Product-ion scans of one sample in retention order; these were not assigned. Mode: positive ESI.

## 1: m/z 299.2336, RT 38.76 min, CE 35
95.071; 3%
97.120; 9%
99.137; 11%
109.068; 100%
127.131; 88%
155.168; 23%
187.171; 7%
197.015; 6%
204.793; 11%
210.985; 5%
219.271; 6%
243.230; 11%
257.196; 7%
271.197; 27%
281.141; 28%
283.176; 5%
283.939; 4%
285.078; 7%

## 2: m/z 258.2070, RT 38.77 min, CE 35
76.042; 100%
183.111; 19%
212.231; 3%
240.141; 38%

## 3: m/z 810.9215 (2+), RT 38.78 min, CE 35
665.799; 16%
666.561; 14%
679.793; 49%
680.498; 49%
722.351; 19%
723.064; 12%
736.325; 100%
736.954; 95%
788.140; 30%
793.296; 13%
801.614; 7%
994.513; 8%
1065.494; 13%
1066.508; 7%
1164.529; 32%
1165.593; 18%
1221.545; 11%
1222.576; 10%

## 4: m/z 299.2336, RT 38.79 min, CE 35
97.113; 13%
99.080; 14%
109.134; 100%
127.018; 69%
137.103; 9%
155.124; 25%
197.136; 18%
200.816; 10%
211.199; 9%
219.966; 7%
239.230; 10%
241.305; 19%
254.150; 9%
257.163; 9%
271.332; 34%
272.163; 18%
281.172; 56%
284.159; 32%

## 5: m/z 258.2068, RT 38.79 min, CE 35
76.020; 100%
183.190; 21%
240.174; 38%

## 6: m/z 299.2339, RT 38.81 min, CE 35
97.046; 11%
99.105; 18%
127.030; 100%
141.998; 14%
154.889; 25%
203.191; 12%
211.204; 13%
254.226; 16%
255.250; 27%
257.316; 11%
269.240; 9%
269.906; 11%
271.139; 85%
272.259; 46%
281.269; 66%
283.955; 19%
285.021; 18%
291.366; 18%

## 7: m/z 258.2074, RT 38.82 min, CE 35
76.015; 100%
109.001; 3%
183.193; 20%
212.235; 6%
240.057; 35%

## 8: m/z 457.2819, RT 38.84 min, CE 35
197.022; 74%
215.094; 8%
266.805; 4%
281.138; 5%
285.094; 61%
351.008; 11%
369.115; 100%

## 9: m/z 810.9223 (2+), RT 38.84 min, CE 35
665.997; 17%
666.853; 3%
680.051; 57%
680.897; 7%
722.642; 15%
723.435; 3%
727.564; 6%
736.544; 100%
737.366; 9%
788.059; 19%
793.213; 9%
994.401; 3%
1065.506; 7%
1066.459; 5%
1164.492; 17%
1165.529; 10%
1221.483; 10%
1222.480; 4%

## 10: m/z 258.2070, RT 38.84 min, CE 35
109.088; 4%
183.119; 61%
240.216; 100%

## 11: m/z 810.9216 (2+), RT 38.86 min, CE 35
666.078; 14%
680.064; 48%
680.968; 4%
722.579; 12%
727.713; 4%
736.579; 100%
737.474; 11%
788.118; 17%
793.362; 6%
794.261; 3%
801.676; 3%
994.460; 3%
1065.469; 8%
1066.499; 4%
1164.513; 16%
1165.489; 10%
1221.482; 8%
1222.525; 5%

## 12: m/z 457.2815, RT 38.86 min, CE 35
137.161; 4%
197.103; 68%
215.098; 5%
266.952; 4%
281.201; 6%
285.119; 62%
350.975; 12%
369.169; 100%

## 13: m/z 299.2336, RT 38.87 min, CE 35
109.133; 98%
126.994; 100%
129.053; 11%
140.857; 10%
150.842; 9%
155.130; 63%
187.140; 7%
239.054; 12%
240.269; 10%
252.961; 19%
253.999; 13%
255.147; 20%
256.892; 6%
271.309; 11%
272.075; 16%
281.267; 30%
283.301; 37%
284.117; 8%

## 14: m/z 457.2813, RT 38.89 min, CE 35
197.045; 76%
215.113; 5%
281.010; 7%
285.090; 62%
350.828; 13%
369.119; 100%

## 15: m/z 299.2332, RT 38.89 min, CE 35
95.063; 19%
109.079; 100%
127.101; 91%
150.144; 11%
155.189; 51%
169.090; 14%
197.003; 14%
211.152; 20%
226.224; 13%
229.244; 19%
239.151; 14%
254.013; 16%
257.224; 25%
271.279; 66%
272.139; 19%
281.260; 96%
282.251; 17%
284.103; 30%

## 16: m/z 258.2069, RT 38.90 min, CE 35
76.028; 100%
183.066; 18%
240.186; 39%

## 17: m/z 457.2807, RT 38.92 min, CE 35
197.101; 66%
215.146; 8%
266.816; 4%
281.108; 10%
285.200; 55%
350.743; 16%
369.130; 100%
412.703; 5%
439.243; 6%
440.207; 6%

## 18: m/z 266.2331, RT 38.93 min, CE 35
138.049; 5%
166.090; 10%
167.178; 5%
173.974; 8%
202.053; 58%
238.037; 100%
239.022; 3%
248.288; 5%
249.072; 51%

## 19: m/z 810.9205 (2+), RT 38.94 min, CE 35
666.067; 14%
679.807; 29%
680.492; 23%
722.640; 15%
727.743; 4%
728.561; 3%
736.536; 100%
737.428; 6%
788.078; 17%
788.929; 4%
793.112; 9%
994.459; 3%
1065.425; 5%
1066.491; 4%
1164.480; 16%
1165.567; 9%
1221.490; 7%
1222.515; 4%

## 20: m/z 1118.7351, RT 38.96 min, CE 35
537.402; 22%
647.580; 27%
664.044; 27%
668.210; 16%
782.142; 40%
793.804; 31%
918.841; 6%
956.368; 100%
1059.257; 18%
1082.502; 14%
1100.037; 36%

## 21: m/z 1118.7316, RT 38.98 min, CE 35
543.437; 40%
615.537; 19%
736.076; 18%
793.321; 37%
918.665; 32%
956.784; 61%
1015.981; 37%
1020.164; 100%
1029.344; 14%
1060.731; 80%

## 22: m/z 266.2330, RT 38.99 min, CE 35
166.140; 16%
167.133; 10%
173.986; 6%
202.026; 60%
203.098; 4%
223.146; 3%
237.982; 100%
249.112; 48%

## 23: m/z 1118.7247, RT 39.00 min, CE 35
437.394; 29%
505.224; 17%
537.311; 45%
598.216; 36%
698.602; 23%
713.299; 29%
827.548; 23%
891.458; 17%
918.597; 42%
956.703; 100%
962.616; 20%
972.264; 47%
1018.148; 33%
1082.667; 37%

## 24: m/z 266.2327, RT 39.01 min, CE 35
166.018; 13%
167.102; 7%
173.954; 7%
201.977; 63%
223.027; 4%
237.936; 100%
239.001; 6%
249.165; 55%

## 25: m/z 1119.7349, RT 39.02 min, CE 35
413.242; 12%
430.078; 37%
522.463; 92%
545.261; 48%
663.364; 100%
693.234; 16%
826.405; 12%
910.743; 68%
918.516; 86%
1013.554; 54%

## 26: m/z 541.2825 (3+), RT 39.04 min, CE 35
491.494; 14%
509.673; 10%
525.610; 6%
679.884; 3%
736.520; 100%
737.442; 4%

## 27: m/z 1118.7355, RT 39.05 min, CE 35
592.856; 51%
680.500; 13%
682.408; 35%
698.261; 49%
752.453; 20%
793.212; 41%
808.353; 59%
891.162; 21%
898.536; 26%
908.300; 36%
956.837; 21%
982.741; 20%
1023.407; 71%
1033.686; 9%
1074.258; 40%
1100.603; 100%

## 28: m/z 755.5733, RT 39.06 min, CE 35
253.156; 37%
270.775; 23%
350.223; 54%
361.285; 64%
363.408; 67%
395.027; 54%
500.441; 39%
539.423; 59%
571.135; 51%
575.470; 27%
584.989; 100%
605.561; 27%
616.940; 32%
653.167; 29%
670.013; 46%
672.844; 100%
724.027; 64%
737.839; 40%

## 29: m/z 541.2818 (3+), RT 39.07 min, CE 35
491.353; 12%
497.910; 4%
509.702; 9%
525.659; 6%
680.095; 5%
736.555; 100%

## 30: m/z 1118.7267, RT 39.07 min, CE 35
471.317; 54%
489.434; 23%
560.177; 45%
635.379; 11%
647.070; 19%
648.419; 45%
666.641; 24%
795.704; 20%
878.037; 18%
908.255; 28%
956.268; 100%
1031.734; 31%
1059.186; 41%
1073.775; 25%
1082.729; 24%
1100.153; 13%

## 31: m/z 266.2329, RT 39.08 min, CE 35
138.165; 3%
165.980; 11%
167.101; 10%
174.049; 9%
202.001; 48%
221.196; 3%
222.873; 5%
238.054; 100%
249.230; 16%

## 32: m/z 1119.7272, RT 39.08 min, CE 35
548.266; 100%
647.131; 15%
743.355; 23%
762.652; 16%
810.338; 9%
823.372; 11%
852.339; 17%
941.844; 19%
957.436; 58%
1008.748; 30%
1101.413; 10%

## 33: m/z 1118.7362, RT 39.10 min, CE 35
732.474; 20%
835.556; 100%
917.710; 25%
918.640; 28%
954.186; 100%
989.111; 52%
1005.310; 18%
1054.542; 77%
1100.372; 40%

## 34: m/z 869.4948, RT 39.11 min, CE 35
332.254; 22%
373.392; 15%
396.103; 16%
517.702; 24%
545.400; 35%
550.875; 47%
599.875; 17%
617.596; 56%
639.148; 20%
661.160; 16%
684.473; 31%
689.582; 15%
706.215; 18%
707.431; 100%
753.188; 58%
799.378; 15%
819.087; 22%
834.303; 32%

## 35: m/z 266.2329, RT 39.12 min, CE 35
166.028; 15%
167.081; 7%
174.052; 8%
201.992; 57%
223.067; 5%
237.934; 100%
249.137; 36%

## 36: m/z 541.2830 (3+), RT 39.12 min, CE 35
491.364; 19%
497.816; 7%
509.691; 17%
525.648; 10%
582.870; 3%
679.984; 9%
736.285; 100%
736.967; 60%

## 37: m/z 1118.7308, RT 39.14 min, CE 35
419.340; 50%
486.545; 14%
496.154; 25%
528.312; 26%
616.440; 35%
664.381; 27%
794.444; 22%
890.098; 23%
894.603; 100%
907.932; 22%
917.608; 25%
918.524; 47%
944.548; 18%
956.444; 37%
1007.954; 35%
1074.733; 40%
1076.522; 17%

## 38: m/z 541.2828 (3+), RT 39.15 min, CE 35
491.366; 12%
509.706; 8%
525.600; 5%
680.111; 5%
736.584; 100%

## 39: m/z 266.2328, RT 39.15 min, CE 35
165.968; 8%
167.159; 6%
173.989; 6%
202.011; 45%
238.004; 100%
248.972; 46%
257.777; 4%

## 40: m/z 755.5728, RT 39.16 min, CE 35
312.131; 16%
350.062; 25%
387.403; 21%
389.395; 14%
406.369; 25%
418.106; 17%
499.033; 26%
546.047; 38%
557.698; 22%
570.272; 50%
576.132; 29%
582.214; 52%
585.729; 35%
614.434; 44%
615.396; 17%
669.118; 36%
709.025; 21%
737.158; 100%

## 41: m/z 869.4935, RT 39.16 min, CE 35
246.244; 14%
293.068; 16%
411.304; 12%
428.052; 26%
549.395; 28%
552.131; 14%
565.178; 20%
594.982; 13%
612.925; 23%
614.278; 14%
617.492; 24%
689.489; 49%
706.241; 29%
707.372; 100%
730.159; 20%
794.722; 12%
842.613; 22%
850.027; 28%

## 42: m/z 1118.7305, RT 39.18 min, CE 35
448.325; 10%
503.505; 9%
682.318; 42%
746.457; 14%
815.255; 16%
827.447; 17%
908.340; 34%
914.540; 20%
917.553; 11%
918.567; 48%
919.603; 62%
1054.064; 15%
1072.287; 12%
1100.462; 100%

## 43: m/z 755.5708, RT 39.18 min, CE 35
223.227; 66%
233.016; 22%
243.206; 43%
315.204; 73%
319.122; 29%
371.400; 54%
382.291; 22%
567.777; 29%
570.375; 25%
592.929; 23%
600.512; 33%
615.415; 100%
621.369; 50%
624.752; 48%
657.716; 34%
719.451; 34%
720.339; 18%
737.122; 43%

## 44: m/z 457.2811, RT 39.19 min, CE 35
131.081; 3%
155.156; 10%
196.974; 77%
215.172; 5%
266.965; 3%
281.139; 13%
285.114; 59%
350.918; 12%
369.132; 100%
439.150; 6%

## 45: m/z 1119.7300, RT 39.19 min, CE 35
362.915; 37%
496.446; 15%
522.682; 40%
604.182; 20%
741.604; 62%
743.645; 95%
778.115; 35%
817.599; 60%
910.483; 26%
962.137; 100%
1059.415; 24%
1101.671; 91%
1102.487; 84%

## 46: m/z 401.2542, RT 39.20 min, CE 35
137.035; 17%
214.888; 13%
229.020; 40%
240.189; 18%
252.016; 12%
285.171; 25%
301.265; 30%
311.302; 47%
313.161; 47%
325.726; 13%
335.288; 10%
351.146; 12%
363.179; 14%
364.682; 14%
373.704; 19%
383.220; 100%
383.863; 10%
386.144; 15%

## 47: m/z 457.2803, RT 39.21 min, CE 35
155.133; 6%
197.082; 71%
215.108; 6%
281.079; 8%
285.113; 61%
350.995; 10%
369.152; 100%

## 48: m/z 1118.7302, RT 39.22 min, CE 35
389.091; 31%
436.500; 30%
456.462; 60%
594.743; 63%
663.285; 55%
767.324; 52%
918.708; 100%

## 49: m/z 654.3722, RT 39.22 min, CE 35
268.236; 3%
285.276; 12%
369.176; 6%
413.452; 3%
445.105; 3%
456.411; 15%
457.012; 100%
474.467; 35%
618.913; 3%
635.506; 5%
636.296; 4%

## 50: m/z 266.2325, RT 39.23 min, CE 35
166.198; 7%
167.125; 10%
174.097; 6%
202.100; 50%
222.797; 4%
238.062; 100%
249.136; 52%

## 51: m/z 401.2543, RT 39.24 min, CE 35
151.127; 27%
224.784; 17%
240.200; 22%
246.952; 34%
280.970; 14%
282.349; 100%
315.253; 34%
325.315; 16%
334.893; 16%
337.224; 35%
345.131; 14%
364.392; 31%
382.714; 44%
383.406; 85%
384.357; 16%
385.384; 19%
386.031; 20%
392.804; 38%

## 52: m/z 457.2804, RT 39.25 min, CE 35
155.085; 5%
196.977; 79%
215.099; 7%
267.070; 4%
281.026; 8%
285.137; 68%
350.896; 13%
369.147; 100%

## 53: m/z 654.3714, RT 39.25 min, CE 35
285.086; 9%
369.283; 5%
441.976; 3%
456.918; 100%
473.904; 8%
474.739; 24%
608.394; 3%
636.542; 6%

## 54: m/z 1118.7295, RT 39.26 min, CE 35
500.118; 72%
524.152; 37%
829.612; 100%
874.338; 35%
918.763; 68%
919.595; 13%
956.321; 47%
988.575; 25%
1100.780; 19%

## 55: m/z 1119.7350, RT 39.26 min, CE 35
346.975; 32%
481.004; 21%
577.071; 23%
744.161; 100%
778.435; 65%
821.815; 49%
917.625; 20%
1004.375; 40%
1066.773; 35%
1075.823; 41%
1101.613; 40%

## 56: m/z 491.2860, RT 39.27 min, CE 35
181.195; 25%
209.157; 34%
257.182; 100%
270.274; 36%
285.932; 34%
303.303; 29%
319.326; 36%
343.031; 23%
345.217; 41%
362.842; 36%
365.287; 34%
403.244; 33%
418.062; 26%
435.228; 45%
440.411; 30%
443.739; 23%
473.429; 74%
476.080; 30%

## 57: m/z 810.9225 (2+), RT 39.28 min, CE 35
666.076; 12%
680.055; 45%
680.989; 5%
722.570; 12%
727.746; 8%
736.626; 100%
787.763; 9%
788.523; 12%
793.096; 7%
801.630; 4%
1065.429; 8%
1066.451; 4%
1164.520; 16%
1165.567; 10%
1221.504; 7%
1222.467; 4%

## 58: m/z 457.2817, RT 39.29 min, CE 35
131.146; 5%
155.101; 7%
196.932; 68%
215.190; 5%
280.760; 5%
285.132; 54%
351.010; 8%
369.193; 100%

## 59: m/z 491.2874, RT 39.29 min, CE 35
227.041; 20%
257.247; 20%
305.339; 40%
317.729; 20%
336.934; 53%
345.245; 42%
346.705; 42%
353.197; 42%
363.263; 42%
395.771; 19%
401.251; 34%
403.163; 20%
416.284; 56%
434.240; 23%
441.914; 32%
460.131; 19%
473.238; 100%
482.430; 34%

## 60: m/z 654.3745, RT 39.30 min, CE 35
285.195; 17%
369.042; 8%
442.203; 9%
445.153; 5%
456.500; 24%
457.128; 100%
635.567; 5%
636.374; 11%

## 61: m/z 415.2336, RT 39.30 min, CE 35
127.141; 17%
215.194; 17%
240.219; 18%
254.322; 44%
271.340; 14%
299.121; 32%
313.117; 32%
327.093; 39%
346.968; 53%
350.120; 20%
379.341; 16%
384.220; 58%
387.739; 16%
396.404; 67%
397.250; 100%
398.315; 19%
402.415; 17%
404.149; 55%

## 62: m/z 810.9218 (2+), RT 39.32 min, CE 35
666.003; 11%
679.802; 30%
680.457; 28%
722.282; 9%
722.884; 8%
727.478; 4%
736.542; 100%
737.541; 8%
788.130; 22%
793.172; 9%
794.052; 5%
994.424; 4%
1065.468; 9%
1066.529; 4%
1164.512; 17%
1165.510; 9%
1221.505; 8%
1222.529; 4%

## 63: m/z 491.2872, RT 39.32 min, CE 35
210.914; 24%
223.172; 33%
239.124; 55%
257.083; 81%
282.094; 53%
326.116; 42%
326.991; 32%
345.077; 34%
350.303; 25%
363.864; 26%
374.116; 30%
431.336; 29%
449.349; 39%
464.985; 37%
466.173; 93%
473.415; 100%
474.142; 47%
481.773; 52%

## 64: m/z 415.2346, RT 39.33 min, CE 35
127.023; 41%
197.111; 15%
225.024; 20%
242.245; 29%
253.200; 24%
254.252; 78%
260.931; 16%
299.222; 37%
302.279; 24%
313.175; 65%
347.074; 25%
351.812; 40%
369.081; 24%
383.227; 44%
396.276; 86%
397.315; 100%
402.699; 18%
403.876; 43%

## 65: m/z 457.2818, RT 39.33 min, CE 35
155.161; 11%
196.997; 85%
215.018; 10%
281.059; 12%
285.083; 63%
351.009; 8%
369.178; 100%
439.376; 4%
440.135; 3%
448.019; 3%

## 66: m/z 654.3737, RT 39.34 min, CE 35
268.336; 5%
285.162; 26%
368.947; 5%
442.052; 4%
456.862; 100%
474.382; 19%
475.071; 9%
608.404; 7%
617.984; 4%
624.597; 3%
635.695; 8%
636.561; 5%

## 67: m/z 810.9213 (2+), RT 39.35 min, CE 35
666.113; 14%
680.038; 51%
680.885; 5%
722.585; 13%
727.795; 5%
736.624; 100%
788.010; 18%
793.052; 7%
793.760; 3%
801.621; 3%
994.410; 4%
1065.421; 8%
1066.397; 5%
1164.531; 16%
1165.483; 8%
1221.493; 6%
1222.513; 4%

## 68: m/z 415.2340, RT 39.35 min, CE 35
197.056; 11%
211.259; 16%
255.083; 17%
299.096; 25%
313.126; 64%
327.215; 35%
333.034; 7%
347.069; 9%
364.661; 10%
378.257; 10%
379.186; 11%
384.342; 20%
391.946; 17%
396.160; 100%
397.240; 56%
399.866; 17%
404.373; 14%
406.878; 88%

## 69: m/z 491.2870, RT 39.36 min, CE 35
171.836; 28%
257.191; 89%
293.024; 18%
325.364; 21%
326.235; 35%
336.942; 57%
401.230; 20%
403.912; 30%
405.942; 20%
409.890; 22%
424.239; 20%
434.370; 23%
445.219; 69%
470.070; 19%
473.157; 100%
478.448; 23%
482.839; 20%
489.468; 31%

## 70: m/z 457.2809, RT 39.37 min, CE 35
155.123; 8%
197.065; 70%
215.002; 5%
253.287; 7%
266.935; 4%
281.170; 16%
285.098; 77%
351.041; 15%
355.183; 6%
369.191; 100%
404.067; 5%
413.214; 3%
439.259; 15%
440.072; 6%

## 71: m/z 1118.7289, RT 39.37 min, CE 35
619.478; 46%
958.424; 35%
1030.456; 20%
1045.972; 77%
1100.351; 100%

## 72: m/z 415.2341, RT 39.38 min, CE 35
127.125; 11%
196.967; 18%
250.965; 9%
254.196; 16%
283.939; 21%
299.201; 23%
309.105; 23%
313.012; 100%
327.110; 52%
340.800; 13%
347.043; 27%
361.097; 9%
396.382; 79%
397.298; 42%
398.173; 10%
403.941; 35%
405.968; 29%
406.791; 44%

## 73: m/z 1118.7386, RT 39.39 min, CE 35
575.303; 42%
682.276; 22%
798.255; 63%
800.350; 33%
809.873; 13%
859.344; 21%
892.255; 10%
918.628; 48%
954.350; 47%
989.012; 27%
1100.355; 100%

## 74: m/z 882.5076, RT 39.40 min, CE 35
331.218; 46%
359.084; 28%
516.122; 16%
558.751; 15%
598.983; 50%
638.669; 28%
656.356; 72%
665.946; 56%
693.704; 71%
721.207; 44%
782.362; 38%
788.788; 32%
799.564; 41%
804.226; 47%
822.222; 25%
850.220; 100%
864.578; 27%
865.642; 76%

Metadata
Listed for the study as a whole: Solanum lycopersicum, Solanum peruvianum, Solanum pennellii, Solanum galapagense
Acquired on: LTQ-FT (Thermo Fisher Scientific)
This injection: tissue: fruit; organism: Solanum pennellii; cultivar: LA0716
Data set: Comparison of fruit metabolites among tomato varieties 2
